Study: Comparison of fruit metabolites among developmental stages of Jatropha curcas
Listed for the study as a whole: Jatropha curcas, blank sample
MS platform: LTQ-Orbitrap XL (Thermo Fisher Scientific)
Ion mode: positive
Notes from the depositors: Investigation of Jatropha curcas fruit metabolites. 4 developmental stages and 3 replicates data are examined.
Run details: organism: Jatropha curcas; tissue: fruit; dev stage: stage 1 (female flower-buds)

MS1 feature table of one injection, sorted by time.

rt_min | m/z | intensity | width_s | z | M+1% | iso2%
20.84 | 619.093 | 9.0e4 | 9 | 1 | 23 | -
20.84 | 309.154 | 6.3e4 | 7 | - | - | -
20.87 | 283.081 | 8.3e4 | 7 | - | - | -
20.87 | 1189.083 | 7.6e4 | 9 | 1 | 43 | -
20.87 | 470.129 | 5.9e4 | 7 | - | - | -
20.93 | 381.185 | 1.0e5 | 7 | - | - | -
20.93 | 449.083 | 8.3e4 | 12 | - | - | -
20.93 | 449.073 | 7.0e4 | 13 | - | - | -
20.93 | 468.081 | 6.5e4 | 12 | - | - | -
20.95 | 1345.311 | 3.9e5 | 8 | 1 | 72 | 30
20.95 | 519.072 | 5.9e4 | 12 | - | - | -
20.95 | 235.186 | 5.8e4 | 39 | - | - | -
20.98 | 921.167 | 2.5e5 | 8 | 1 | 42 | 13
20.98 | 954.231 | 2.2e5 | 8 | 1 | 56 | 14
20.98 | 449.090 | 2.0e5 | 15 | 1 | 36 | -
20.98 | 449.078 | 1.3e5 | 8 | - | - | -
20.98 | 449.137 | 1.2e5 | 13 | 1 | 25 | -
20.98 | 450.122 | 8.7e4 | 12 | - | - | -
20.98 | 1034.466 | 7.2e4 | 15 | 2 | 105 | -
20.98 | 449.065 | 6.8e4 | 12 | - | - | -
20.98 | 449.069 | 5.9e4 | 10 | - | - | -
21.01 | 506.129 | 4.4e5 | 10 | 1 | 23 | -
21.01 | 336.108 | 2.7e5 | 10 | 1 | 15 | -
21.01 | 390.140 | 1.1e5 | 8 | - | - | -
21.01 | 197.081 | 9.6e4 | 8 | - | - | -
21.01 | 295.102 | 6.9e4 | 15 | - | - | -
21.01 | 217.073 | 5.9e4 | 8 | - | - | -
21.03 | 801.080 | 3.3e5 | 10 | 1 | 43 | 13
21.03 | 988.130 | 1.4e5 | 8 | 1 | 49 | -
21.03 | 373.113 | 1.1e5 | 8 | - | - | -
21.03 | 449.128 | 9.4e4 | 15 | - | - | -
21.03 | 789.115 | 7.9e4 | 8 | 1 | 50 | -
21.03 | 355.102 | 6.0e4 | 8 | - | - | -
21.06 | 1417.186 | 3.9e5 | 12 | 1 | 64 | 31
21.06 | 332.153 | 3.4e5 | 8 | 1 | 17 | -
21.06 | 279.170 | 1.3e5 | 17 | - | - | -
21.09 | 360.213 | 9.4e4 | 10 | - | - | -
21.09 | 481.097 | 9.1e4 | 12 | 1 | 25 | -
21.09 | 589.155 | 8.0e4 | 8 | - | - | -
21.14 | 1155.101 | 2.9e5 | 10 | 1 | 51 | 18
21.14 | 1342.149 | 1.5e5 | 10 | 1 | 81 | 28
21.14 | 397.169 | 7.5e4 | 9 | - | - | -
21.14 | 815.094 | 7.3e4 | 14 | 1 | 35 | -
21.17 | 482.259 | 3.5e5 | 9 | 1 | 21 | -
21.17 | 465.233 | 1.8e5 | 9 | 1 | 23 | -
21.17 | 153.127 | 1.5e5 | 9 | - | - | -
21.17 | 406.207 | 1.4e5 | 10 | - | - | -
21.17 | 333.191 | 8.5e4 | 9 | - | - | -
21.17 | 291.216 | 5.9e4 | 9 | - | - | -
21.17 | 502.300 | 5.8e4 | 14 | 2 | 53 | -
21.20 | 451.160 | 1.1e5 | 10 | - | - | -
21.20 | 209.117 | 8.6e4 | 14 | - | - | -
21.20 | 317.065 | 8.2e4 | 7 | - | - | -
21.20 | 799.027 | 6.9e4 | 10 | - | - | -
21.20 | 863.639 | 5.8e4 | 31 | 3 | 92 | -
21.23 | 991.066 | 2.0e5 | 35 | - | - | -
21.23 | 797.083 | 1.5e5 | 11 | 1 | 44 | -
21.23 | 579.171 | 1.3e5 | 9 | 1 | 32 | -
21.23 | 199.029 | 1.2e5 | 19 | - | - | -
21.23 | 1007.040 | 8.0e4 | 35 | - | - | -
21.23 | 187.126 | 7.7e4 | 700 | - | - | -
21.23 | 984.132 | 6.0e4 | 12 | 1 | 51 | -
21.26 | 374.172 | 6.9e4 | 7 | - | - | -
21.29 | 813.072 | 7.3e4 | 9 | - | - | -
21.32 | 434.547 | 7.1e4 | 11 | 2 | 42 | -
21.35 | 506.129 | 4.9e5 | 11 | 1 | 26 | -
21.35 | 336.107 | 1.4e5 | 11 | 1 | 18 | -
21.35 | 318.097 | 1.1e5 | 9 | - | - | -
21.38 | 545.045 | 1.4e5 | 28 | 2 | 45 | -
21.38 | 992.069 | 9.5e4 | 35 | 1 | 31 | -
21.38 | 769.088 | 8.7e4 | 10 | 1 | 28 | -
21.38 | 1080.074 | 7.6e4 | 36 | 1 | 50 | -
21.38 | 103.112 | 7.1e4 | 164 | - | - | -
21.38 | 800.030 | 6.1e4 | 12 | 1 | 22 | -
21.41 | 357.227 | 1.6e5 | 10 | 1 | 18 | -
21.41 | 553.263 | 8.2e4 | 9 | 2 | 71 | -
21.44 | 131.129 | 8.8e4 | 9 | - | - | -
21.44 | 515.527 | 6.9e4 | 33 | 2 | 49 | -
21.44 | 799.037 | 6.2e4 | 9 | 1 | 60 | 22
21.44 | 943.105 | 5.8e4 | 14 | - | - | -
21.44 | 863.304 | 5.8e4 | 12 | - | - | -
21.46 | 202.090 | 1.0e5 | 14 | - | - | -
21.49 | 467.118 | 2.8e5 | 9 | 1 | 19 | -
21.52 | 252.086 | 1.9e5 | 9 | 1 | 13 | -
21.52 | 611.160 | 1.6e5 | 9 | 1 | 34 | -
21.52 | 321.060 | 1.1e5 | 19 | 1 | 23 | -
21.52 | 1476.223 | 9.8e4 | 9 | 1 | 81 | 35
21.52 | 1289.174 | 7.7e4 | 9 | 1 | 46 | -
21.52 | 147.044 | 6.9e4 | 9 | - | - | -
21.52 | 1271.163 | 6.1e4 | 7 | 1 | 49 | -
21.55 | 491.286 | 5.9e5 | 7 | 1 | 25 | -
21.55 | 473.107 | 2.8e5 | 10 | 1 | 25 | -
21.55 | 487.242 | 2.1e5 | 9 | 2 | 65 | -
21.55 | 561.082 | 6.9e4 | 10 | 1 | 36 | -
21.55 | 147.043 | 6.9e4 | 9 | - | - | -
21.55 | 383.146 | 6.6e4 | 9 | - | - | -
21.58 | 305.065 | 1.8e5 | 9 | - | - | -
21.58 | 465.233 | 8.8e4 | 14 | - | - | -
21.58 | 191.107 | 8.8e4 | 9 | - | - | -
21.58 | 153.127 | 6.7e4 | 14 | - | - | -
21.58 | 897.220 | 6.6e4 | 7 | 2 | 97 | -
21.58 | 552.222 | 6.1e4 | 11 | - | - | -
21.61 | 757.218 | 4.0e5 | 9 | 1 | 39 | 10
21.61 | 597.181 | 3.6e5 | 10 | 1 | 26 | -
21.61 | 289.070 | 1.4e5 | 9 | - | - | -
21.61 | 482.259 | 1.2e5 | 12 | 1 | 25 | -
21.61 | 435.128 | 1.0e5 | 19 | 1 | 27 | -
21.64 | 346.655 | 9.4e4 | 7 | - | - | -
21.64 | 614.208 | 9.0e4 | 10 | 1 | 30 | -
21.64 | 419.097 | 8.0e4 | 9 | - | - | -
21.64 | 813.078 | 6.2e4 | 16 | 1 | 38 | -
21.67 | 625.176 | 4.9e5 | 9 | 1 | 26 | -
21.67 | 882.215 | 1.1e5 | 9 | 2 | 111 | -
21.67 | 981.223 | 8.6e4 | 7 | 1 | 71 | -
21.70 | 795.345 | 4.6e5 | 7 | 1 | 41 | 11
21.70 | 321.108 | 1.9e5 | 11 | 1 | 18 | -
21.70 | 443.097 | 1.1e5 | 9 | 1 | 26 | -
21.73 | 369.118 | 2.9e5 | 9 | 1 | 20 | -
21.73 | 404.155 | 2.6e5 | 9 | 1 | 21 | -
21.73 | 177.034 | 2.5e5 | 50 | - | - | -
21.73 | 785.083 | 1.8e5 | 11 | 1 | 32 | -
21.73 | 972.131 | 1.1e5 | 9 | 1 | 31 | -
21.76 | 857.250 | 1.3e5 | 9 | 1 | 36 | -
21.76 | 410.202 | 1.2e5 | 15 | - | - | -
21.79 | 227.128 | 2.7e5 | 12 | 1 | 15 | -
21.79 | 551.351 | 6.8e4 | 25 | - | - | -
21.82 | 655.187 | 7.9e4 | 8 | - | - | -
21.85 | 209.117 | 2.0e5 | 11 | 1 | 11 | -
21.85 | 199.029 | 1.5e5 | 27 | - | - | -
21.85 | 859.341 | 9.5e4 | 7 | 1 | 50 | -
21.85 | 569.186 | 8.9e4 | 9 | 1 | 31 | -
21.85 | 333.112 | 7.7e4 | 7 | - | - | -
21.85 | 191.107 | 6.1e4 | 11 | - | - | -
21.85 | 185.117 | 5.9e4 | 32 | - | - | -
21.89 | 643.129 | 1.1e5 | 9 | 1 | 31 | -
21.89 | 420.223 | 8.5e4 | 9 | - | - | -
21.89 | 223.133 | 6.1e4 | 9 | - | - | -
21.92 | 1189.325 | 1.9e5 | 7 | - | - | -
21.92 | 410.221 | 8.3e4 | 9 | - | - | -
21.92 | 660.156 | 7.0e4 | 9 | 1 | 36 | -
21.92 | 1152.137 | 6.8e4 | 9 | 1 | 58 | -
21.94 | 540.244 | 4.8e5 | 8 | 1 | 25 | -
21.94 | 389.181 | 4.8e5 | 8 | 1 | 16 | -
21.94 | 331.154 | 4.4e5 | 8 | 1 | 15 | -
21.94 | 829.330 | 3.4e5 | 7 | 1 | 43 | 10
21.94 | 241.107 | 2.3e5 | 10 | - | - | -
21.94 | 503.285 | 1.9e5 | 10 | 1 | 26 | -
21.94 | 521.129 | 1.5e5 | 8 | 1 | 28 | -
21.94 | 263.222 | 1.4e5 | 8 | - | - | -
21.94 | 965.089 | 1.3e5 | 10 | 1 | 37 | -
21.94 | 307.102 | 1.2e5 | 10 | - | - | -
21.94 | 594.269 | 1.2e5 | 17 | 1 | 31 | -
21.94 | 479.155 | 1.1e5 | 10 | 1 | 22 | -
21.94 | 426.233 | 1.0e5 | 9 | - | - | -
21.94 | 223.096 | 7.8e4 | 8 | - | - | -
21.94 | 237.112 | 7.6e4 | 8 | - | - | -
21.94 | 289.092 | 6.4e4 | 10 | - | - | -
21.97 | 533.259 | 5.3e5 | 8 | 1 | 27 | 5
21.97 | 482.259 | 5.2e5 | 12 | 1 | 22 | -
21.97 | 1027.272 | 2.7e5 | 8 | 1 | 61 | 19
21.97 | 429.212 | 2.5e5 | 8 | 1 | 22 | -
21.97 | 219.102 | 2.4e5 | 8 | - | - | -
21.97 | 606.182 | 2.1e5 | 10 | 1 | 29 | -
21.97 | 285.170 | 1.6e5 | 8 | - | - | -
21.97 | 447.222 | 1.6e5 | 8 | - | - | -
21.97 | 955.324 | 1.5e5 | 8 | 1 | 57 | -
21.97 | 1019.225 | 1.2e5 | 12 | 1 | 51 | -
22.00 | 589.155 | 4.6e5 | 10 | 1 | 30 | 5
22.00 | 433.124 | 2.6e5 | 10 | - | - | -
22.00 | 437.108 | 1.9e5 | 12 | 1 | 29 | -
22.00 | 1026.970 | 8.9e4 | 13 | 1 | 27 | -
22.00 | 897.339 | 8.1e4 | 7 | 1 | 47 | -
22.03 | 865.219 | 3.5e5 | 7 | 1 | 43 | -
22.03 | 433.098 | 2.6e5 | 10 | 1 | 14 | -
22.03 | 299.076 | 2.3e5 | 10 | 1 | 11 | -
22.03 | 889.177 | 2.2e5 | 8 | 1 | 51 | 14
22.03 | 433.094 | 1.6e5 | 12 | 1 | 23 | -
22.03 | 1021.262 | 1.5e5 | 8 | 1 | 45 | -
22.03 | 1297.325 | 1.3e5 | 7 | 1 | 64 | -
22.03 | 174.055 | 9.1e4 | 10 | - | - | -
22.05 | 375.165 | 1.7e5 | 8 | 1 | 20 | -
22.05 | 465.233 | 1.1e5 | 17 | 1 | 25 | -
22.05 | 433.081 | 7.6e4 | 10 | - | - | -
22.08 | 1373.233 | 5.0e5 | 12 | 1 | 71 | 28
22.08 | 410.202 | 2.5e5 | 8 | 1 | 19 | -
22.08 | 159.102 | 1.3e5 | 10 | - | - | -
22.08 | 619.166 | 1.0e5 | 10 | 1 | 34 | -
22.11 | 445.302 | 7.8e4 | 7 | - | - | -
22.11 | 963.108 | 7.2e4 | 7 | 1 | 53 | -
22.14 | 343.102 | 7.4e4 | 9 | - | - | -
22.14 | 530.150 | 7.3e4 | 9 | - | - | -
22.22 | 1387.211 | 3.3e5 | 15 | 1 | 72 | 38
22.22 | 433.083 | 1.5e5 | 10 | 1 | 25 | -
22.22 | 433.139 | 1.2e5 | 13 | 1 | 23 | -
22.22 | 433.146 | 1.1e5 | 12 | 1 | 25 | -
22.22 | 1026.468 | 1.0e5 | 14 | 1 | 63 | -
22.22 | 433.154 | 9.4e4 | 7 | - | - | -
22.22 | 433.071 | 8.3e4 | 10 | - | - | -
22.22 | 559.243 | 7.9e4 | 8 | - | - | -
22.22 | 451.123 | 7.4e4 | 10 | - | - | -
22.22 | 503.076 | 7.0e4 | 12 | - | - | -
22.22 | 433.067 | 6.2e4 | 13 | - | - | -
22.25 | 889.177 | 2.0e5 | 10 | 1 | 49 | -
22.25 | 455.095 | 1.7e5 | 15 | 1 | 23 | -
22.25 | 452.086 | 1.6e5 | 10 | 2 | 39 | -
22.25 | 313.069 | 1.4e5 | 10 | 1 | 18 | -
22.25 | 256.547 | 1.4e5 | 15 | 2 | 33 | -
22.25 | 887.201 | 1.1e5 | 10 | 1 | 46 | -
22.25 | 1321.283 | 9.6e4 | 7 | 1 | 64 | -
22.25 | 367.070 | 9.3e4 | 12 | 1 | 20 | -
22.25 | 434.102 | 8.7e4 | 8 | - | - | -
22.25 | 521.087 | 5.8e4 | 10 | - | - | -
22.28 | 264.533 | 9.4e4 | 14 | - | - | -
22.28 | 433.150 | 6.1e4 | 14 | - | - | -
22.33 | 495.113 | 4.1e5 | 9 | 1 | 23 | -
22.39 | 813.078 | 1.2e5 | 14 | 1 | 38 | 12
22.39 | 986.110 | 9.8e4 | 23 | - | - | -
22.39 | 1000.126 | 9.4e4 | 13 | 1 | 52 | -
22.42 | 224.080 | 7.3e4 | 9 | - | - | -
22.42 | 295.102 | 7.0e4 | 9 | - | - | -
22.45 | 619.093 | 1.1e5 | 13 | 1 | 36 | -
22.48 | 543.161 | 1.6e5 | 20 | 1 | 28 | -
22.48 | 933.063 | 1.6e5 | 13 | 1 | 45 | -
22.51 | 938.097 | 9.0e4 | 52 | - | - | -
22.51 | 453.305 | 7.1e4 | 11 | - | - | -
22.51 | 449.118 | 6.0e4 | 9 | - | - | -
22.54 | 550.285 | 2.8e5 | 9 | 1 | 31 | -
22.54 | 185.117 | 6.8e4 | 22 | - | - | -
22.57 | 432.186 | 5.1e5 | 11 | 1 | 22 | -
22.57 | 897.208 | 3.7e5 | 7 | 1 | 45 | 15
22.57 | 397.149 | 3.0e5 | 9 | 1 | 17 | -
22.57 | 307.102 | 1.1e5 | 11 | - | - | -
22.57 | 252.086 | 9.2e4 | 11 | - | - | -
22.57 | 287.053 | 8.5e4 | 11 | - | - | -
22.57 | 1389.226 | 7.3e4 | 9 | 1 | 65 | -
22.60 | 771.104 | 3.9e5 | 30 | - | - | -
22.60 | 958.152 | 2.7e5 | 28 | 1 | 44 | 12
22.60 | 207.101 | 1.3e5 | 9 | - | - | -
22.60 | 404.191 | 6.1e4 | 7 | - | - | -
22.63 | 463.123 | 2.3e5 | 7 | 1 | 25 | -
22.63 | 303.050 | 1.4e5 | 9 | - | - | -
22.63 | 711.192 | 1.0e5 | 9 | 1 | 36 | -
22.63 | 412.218 | 6.7e4 | 9 | - | - | -
22.66 | 937.094 | 2.1e5 | 49 | - | - | -
22.66 | 579.170 | 1.8e5 | 9 | 1 | 30 | -
22.66 | 1011.095 | 1.6e5 | 9 | 1 | 42 | 13
22.66 | 211.133 | 1.3e5 | 19 | 1 | 11 | -
22.66 | 1198.143 | 9.2e4 | 9 | 1 | 39 | -
22.70 | 1124.142 | 1.4e5 | 49 | 1 | 47 | 22
22.73 | 414.233 | 1.8e5 | 10 | - | - | -
22.79 | 147.044 | 2.0e5 | 8 | 1 | 6 | -
22.79 | 479.118 | 7.1e4 | 12 | - | - | -
22.79 | 165.055 | 6.7e4 | 10 | - | - | -
22.83 | 309.097 | 5.7e5 | 10 | 1 | 16 | -
22.83 | 496.145 | 3.6e5 | 12 | 1 | 21 | -
22.83 | 435.092 | 3.2e5 | 10 | 1 | 25 | -
22.83 | 327.107 | 2.0e5 | 10 | 1 | 13 | -
22.83 | 223.133 | 2.0e5 | 10 | - | - | -
22.83 | 273.075 | 1.5e5 | 8 | - | - | -
22.83 | 622.140 | 1.5e5 | 10 | 1 | 29 | -
22.83 | 420.222 | 9.4e4 | 8 | - | - | -
22.86 | 336.184 | 7.1e4 | 10 | - | - | -
22.86 | 811.062 | 6.6e4 | 12 | 1 | 37 | -
22.86 | 683.303 | 6.3e4 | 8 | 2 | 53 | -
22.89 | 611.161 | 1.0e5 | 11 | 1 | 34 | -
22.89 | 359.133 | 7.6e4 | 12 | - | - | -
22.93 | 495.113 | 1.5e5 | 9 | 1 | 19 | -
22.93 | 587.139 | 1.1e5 | 8 | 1 | 38 | -
22.93 | 408.223 | 8.4e4 | 9 | - | - | -
22.93 | 682.161 | 6.0e4 | 9 | 1 | 36 | -
22.93 | 533.202 | 6.0e4 | 9 | - | - | -
22.96 | 618.290 | 2.2e5 | 7 | 2 | 66 | -
22.96 | 185.117 | 6.6e4 | 17 | - | - | -
22.99 | 177.034 | 2.7e5 | 166 | - | - | -
22.99 | 199.029 | 1.7e5 | 80 | - | - | -
22.99 | 986.147 | 1.1e5 | 20 | - | - | -
22.99 | 711.192 | 8.0e4 | 9 | 1 | 32 | -
22.99 | 800.102 | 7.1e4 | 18 | 1 | 29 | -
22.99 | 209.154 | 6.6e4 | 20 | - | - | -
23.02 | 923.115 | 9.5e4 | 19 | 1 | 55 | 16
23.02 | 1110.163 | 8.6e4 | 15 | 1 | 44 | 21
23.02 | 235.185 | 6.7e4 | 97 | - | - | -
23.02 | 535.275 | 6.1e4 | 11 | - | - | -
23.02 | 235.175 | 6.0e4 | 27 | - | - | -
23.05 | 211.133 | 1.2e5 | 13 | - | - | -
23.05 | 331.154 | 1.1e5 | 7 | - | - | -
23.05 | 617.282 | 1.1e5 | 7 | 2 | 60 | -
23.05 | 540.244 | 7.8e4 | 11 | - | - | -
23.05 | 246.170 | 6.9e4 | 11 | - | - | -
23.05 | 264.180 | 6.5e4 | 9 | - | - | -
23.05 | 1011.095 | 6.5e4 | 11 | - | - | -
23.08 | 563.155 | 3.1e5 | 9 | 1 | 26 | 34
23.08 | 383.133 | 7.6e4 | 9 | - | - | -
23.11 | 799.099 | 1.7e5 | 20 | - | - | -
23.11 | 465.102 | 1.6e5 | 9 | 1 | 22 | -
23.11 | 418.171 | 9.2e4 | 9 | - | - | -
23.11 | 652.151 | 6.9e4 | 9 | - | - | -
23.14 | 369.118 | 2.2e5 | 9 | 1 | 17 | -
23.14 | 556.166 | 1.7e5 | 7 | 1 | 32 | -
23.14 | 207.065 | 1.6e5 | 9 | - | - | -
23.14 | 387.128 | 1.4e5 | 9 | - | - | -
23.17 | 292.191 | 1.3e5 | 9 | - | - | -
23.17 | 235.096 | 6.8e4 | 9 | - | - | -
23.17 | 633.108 | 6.8e4 | 16 | - | - | -
23.17 | 273.076 | 6.6e4 | 13 | - | - | -
23.17 | 185.117 | 6.1e4 | 14 | - | - | -
23.20 | 538.228 | 2.6e5 | 9 | 1 | 32 | -
23.20 | 341.138 | 1.7e5 | 10 | 1 | 20 | -
23.20 | 204.105 | 1.7e5 | 9 | - | - | -
23.23 | 417.118 | 5.7e5 | 14 | 1 | 20 | -
23.23 | 339.107 | 8.8e4 | 10 | - | - | -
23.25 | 1157.335 | 5.6e5 | 7 | 1 | 62 | 19
23.25 | 1013.292 | 4.4e5 | 8 | 1 | 53 | 17
23.25 | 505.092 | 1.2e5 | 14 | 1 | 19 | -
23.25 | 257.554 | 9.2e4 | 12 | 2 | 28 | -
23.25 | 435.139 | 5.8e4 | 7 | - | - | -
23.28 | 305.065 | 3.9e5 | 9 | 1 | 20 | -
23.28 | 1029.287 | 7.2e4 | 7 | - | - | -
23.28 | 1027.476 | 7.2e4 | 14 | 2 | 69 | -
23.34 | 512.244 | 6.3e4 | 28 | 2 | 55 | -
23.37 | 601.253 | 8.2e4 | 7 | - | - | -
23.37 | 498.254 | 7.2e4 | 9 | - | - | -
23.37 | 348.203 | 5.8e4 | 29 | - | - | -
23.40 | 547.144 | 8.0e4 | 10 | - | - | -
23.44 | 216.159 | 1.1e5 | 11 | - | - | -
23.44 | 1002.142 | 6.9e4 | 15 | 1 | 53 | -
23.44 | 605.113 | 6.7e4 | 10 | 1 | 30 | -
23.47 | 815.093 | 1.2e5 | 13 | 1 | 37 | -
23.47 | 424.217 | 6.7e4 | 11 | - | - | -
23.47 | 1148.106 | 5.9e4 | 21 | 1 | 38 | -
23.50 | 851.218 | 1.6e5 | 10 | 1 | 48 | 15
23.50 | 317.065 | 1.3e5 | 8 | - | - | -
23.56 | 350.217 | 6.0e5 | 10 | 1 | 18 | -
23.56 | 333.191 | 2.9e5 | 11 | 1 | 17 | -
23.56 | 378.248 | 1.2e5 | 10 | 1 | 15 | -
23.56 | 355.172 | 1.0e5 | 11 | - | - | -
23.56 | 171.138 | 9.6e4 | 11 | - | - | -
23.56 | 461.108 | 9.2e4 | 10 | 1 | 30 | -
23.63 | 407.191 | 1.2e5 | 10 | - | - | -
23.63 | 587.103 | 9.1e4 | 15 | 1 | 28 | -
23.63 | 361.164 | 7.2e4 | 11 | - | - | -
23.63 | 331.154 | 7.1e4 | 11 | - | - | -
23.66 | 251.185 | 7.3e4 | 28 | 1 | 17 | -
23.69 | 521.129 | 1.4e5 | 9 | 1 | 23 | -
23.69 | 163.075 | 1.1e5 | 9 | - | - | -
23.72 | 509.129 | 4.7e5 | 9 | 1 | 20 | -
23.75 | 199.029 | 1.7e5 | 341 | - | - | -
23.75 | 185.117 | 6.5e4 | 15 | - | - | -
23.78 | 211.169 | 1.8e5 | 9 | 1 | 16 | 5
23.81 | 209.154 | 2.1e5 | 20 | 1 | 14 | -
23.84 | 287.055 | 6.0e5 | 11 | 1 | 17 | -
23.84 | 471.089 | 1.7e5 | 11 | 1 | 20 | -
23.84 | 264.544 | 1.4e5 | 9 | - | - | -
23.84 | 473.066 | 1.2e5 | 9 | 1 | 21 | -
23.84 | 272.530 | 1.1e5 | 11 | 2 | 30 | -
23.87 | 429.252 | 7.9e4 | 9 | - | - | -
23.87 | 491.118 | 6.1e4 | 11 | 1 | 24 | -
23.90 | 682.161 | 3.0e5 | 11 | 1 | 26 | 5
23.90 | 575.139 | 1.6e5 | 11 | 1 | 26 | -
23.90 | 295.102 | 9.2e4 | 9 | - | - | -
23.90 | 225.088 | 7.1e4 | 7 | - | - | -
24.00 | 441.081 | 1.1e5 | 9 | - | - | -
24.00 | 171.034 | 7.2e4 | 303 | - | - | -
24.03 | 479.118 | 4.9e5 | 9 | 1 | 27 | -
24.06 | 289.164 | 9.1e4 | 10 | - | - | -
24.09 | 940.141 | 4.9e5 | 15 | 1 | 42 | 14
24.09 | 435.128 | 2.7e5 | 10 | 1 | 25 | -
24.09 | 885.377 | 1.3e5 | 8 | 1 | 55 | -
24.09 | 295.102 | 1.3e5 | 10 | - | - | -
24.13 | 446.202 | 9.4e4 | 10 | - | - | -
24.13 | 165.055 | 6.8e4 | 11 | - | - | -
24.13 | 433.204 | 6.2e4 | 10 | - | - | -
24.13 | 225.088 | 6.1e4 | 10 | - | - | -
24.13 | 276.044 | 6.0e4 | 11 | - | - | -
24.13 | 279.180 | 5.8e4 | 10 | - | - | -
24.13 | 411.165 | 5.8e4 | 10 | - | - | -
24.16 | 812.419 | 8.1e4 | 748 | - | - | -
24.19 | 565.134 | 6.4e4 | 10 | 1 | 29 | -
24.22 | 289.070 | 1.2e5 | 9 | - | - | -
24.22 | 451.123 | 9.9e4 | 11 | 1 | 21 | -
24.25 | 236.164 | 3.7e5 | 1840 | - | - | -
24.25 | 366.175 | 1.8e5 | 8 | 1 | 13 | -
24.32 | 127.039 | 9.5e4 | 7 | - | - | -
24.32 | 299.076 | 8.1e4 | 11 | - | - | -
24.35 | 145.049 | 6.7e4 | 7 | - | - | -
24.35 | 718.252 | 5.9e4 | 7 | 1 | 35 | -
24.37 | 429.173 | 5.6e5 | 9 | 1 | 16 | -
24.37 | 477.154 | 4.8e5 | 11 | 1 | 20 | -
24.37 | 830.401 | 4.5e5 | 7 | 1 | 38 | 9
24.37 | 223.072 | 3.1e5 | 11 | 2 | 19 | -
24.37 | 813.375 | 2.5e5 | 7 | 1 | 41 | -
24.37 | 163.060 | 2.3e5 | 11 | - | - | -
24.37 | 269.138 | 2.2e5 | 9 | 1 | 14 | -
24.37 | 127.039 | 2.2e5 | 7 | - | - | -
24.37 | 348.129 | 2.1e5 | 11 | 1 | 15 | -
24.37 | 445.147 | 2.1e5 | 9 | 1 | 19 | -
24.37 | 407.191 | 1.8e5 | 11 | 1 | 22 | -
24.37 | 837.333 | 1.7e5 | 7 | 1 | 37 | 10
24.37 | 452.249 | 1.7e5 | 9 | - | - | -
24.37 | 231.059 | 1.5e5 | 11 | 2 | 22 | -
